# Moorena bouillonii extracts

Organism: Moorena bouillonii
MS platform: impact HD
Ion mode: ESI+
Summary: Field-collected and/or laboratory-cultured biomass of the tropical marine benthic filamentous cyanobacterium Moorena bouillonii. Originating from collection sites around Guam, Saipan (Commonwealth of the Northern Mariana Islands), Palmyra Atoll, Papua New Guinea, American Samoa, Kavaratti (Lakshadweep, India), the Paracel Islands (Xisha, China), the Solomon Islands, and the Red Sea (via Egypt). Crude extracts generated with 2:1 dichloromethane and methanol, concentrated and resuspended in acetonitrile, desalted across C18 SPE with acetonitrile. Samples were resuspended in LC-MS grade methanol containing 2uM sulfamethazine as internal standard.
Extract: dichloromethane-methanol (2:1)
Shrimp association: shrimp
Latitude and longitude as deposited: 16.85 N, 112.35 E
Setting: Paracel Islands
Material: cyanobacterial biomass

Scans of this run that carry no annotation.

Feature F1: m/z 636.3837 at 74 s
100.083 3
140.992 3
142.099 8
214.163 3
224.149 14
242.159 4
246.132 4
255.070 49
256.074 5
355.250 5
377.235 2
382.177 44
383.179 9
495.264 20
496.266 6
634.401 2
636.383 100

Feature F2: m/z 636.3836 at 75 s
100.083 4
140.991 3
142.099 6
214.163 4
224.148 17
225.150 3
239.072 3
242.160 6
246.133 3
255.070 41
256.074 4
280.141 2
352.165 3
355.250 4
377.235 3
380.198 3
382.177 39
383.182 7
495.265 18
496.269 5
634.403 4
636.383 100

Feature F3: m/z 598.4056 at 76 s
82.981 11
84.997 51
100.083 75
142.099 39
143.047 6
156.115 7
169.065 15
171.081 43
197.063 12
199.078 54
210.132 8
214.163 14
224.149 75
225.151 10
242.161 12
270.157 6
296.174 12
298.153 14
298.189 15
324.170 28
326.186 100
327.189 20

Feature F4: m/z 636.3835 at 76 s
100.083 6
142.098 4
214.162 6
224.147 14
239.074 4
242.160 7
246.132 5
255.069 41
256.073 4
280.139 5
352.165 4
380.199 5
382.176 41
383.180 7
408.095 7
479.270 5
495.264 17
496.269 5
597.108 4
599.107 4
634.404 9
636.384 100

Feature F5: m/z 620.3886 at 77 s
224.148 10
239.074 30
289.932 5
331.945 10
351.951 8
353.946 5
366.180 24
367.184 5
373.957 4
393.964 20
413.972 12
415.966 12
455.983 20
457.979 6
475.990 20
477.986 38
479.268 12
540.004 100
541.007 11
558.015 31
618.372 7
620.388 56

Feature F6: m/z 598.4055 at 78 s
82.981 6
84.997 49
100.083 64
142.099 39
156.116 10
169.065 12
171.081 46
172.084 5
197.062 9
199.078 50
210.131 5
214.163 10
224.148 36
225.152 7
242.161 7
270.157 6
296.174 8
298.153 20
298.190 16
324.170 21
326.186 100
327.190 21

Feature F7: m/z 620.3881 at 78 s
224.148 8
239.074 29
289.932 5
331.944 11
351.951 7
353.947 4
366.181 25
367.185 4
393.964 22
413.971 14
415.966 14
455.983 18
457.978 6
475.991 22
477.986 37
478.981 4
479.268 11
540.005 100
541.007 11
558.015 33
618.371 6
620.388 57

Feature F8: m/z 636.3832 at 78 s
113.033 15
224.149 17
239.073 10
255.070 33
280.140 13
352.164 11
382.177 31
383.179 9
394.214 13
408.094 59
409.097 16
410.093 27
479.269 10
495.264 17
505.363 12
507.302 8
597.110 35
598.113 17
599.108 29
633.273 8
634.405 25
636.383 100

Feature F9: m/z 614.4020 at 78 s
84.997 11
100.083 20
156.116 12
166.011 25
171.986 10
184.023 84
185.026 10
185.061 11
189.998 30
196.116 19
198.040 74
199.043 9
199.078 7
210.131 43
211.135 7
224.148 100
225.152 19
240.144 6
312.170 30
326.187 9
342.181 14
467.308 7

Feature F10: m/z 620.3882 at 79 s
224.149 8
239.074 29
289.931 6
331.945 13
351.951 8
366.181 24
367.183 4
393.964 23
395.958 4
413.970 14
415.966 13
455.984 18
457.979 6
475.990 21
477.986 37
479.269 11
540.004 100
541.006 11
558.016 32
618.372 4
620.388 48

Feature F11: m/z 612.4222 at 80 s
84.997 14
100.083 20
156.116 18
157.063 11
166.011 29
171.986 14
184.023 100
185.028 8
185.061 17
189.998 32
196.115 14
198.040 88
199.043 8
210.132 57
211.136 8
224.149 76
225.152 9
230.122 9
240.144 7
312.169 42
342.181 10
467.305 10

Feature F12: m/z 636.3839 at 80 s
113.032 42
224.149 16
239.073 18
255.070 33
280.139 26
352.164 23
382.177 34
394.213 32
408.094 70
409.097 19
410.092 34
479.268 19
495.263 14
505.360 31
506.367 14
507.299 22
597.110 44
598.111 20
599.106 35
633.275 17
634.403 48
636.383 100
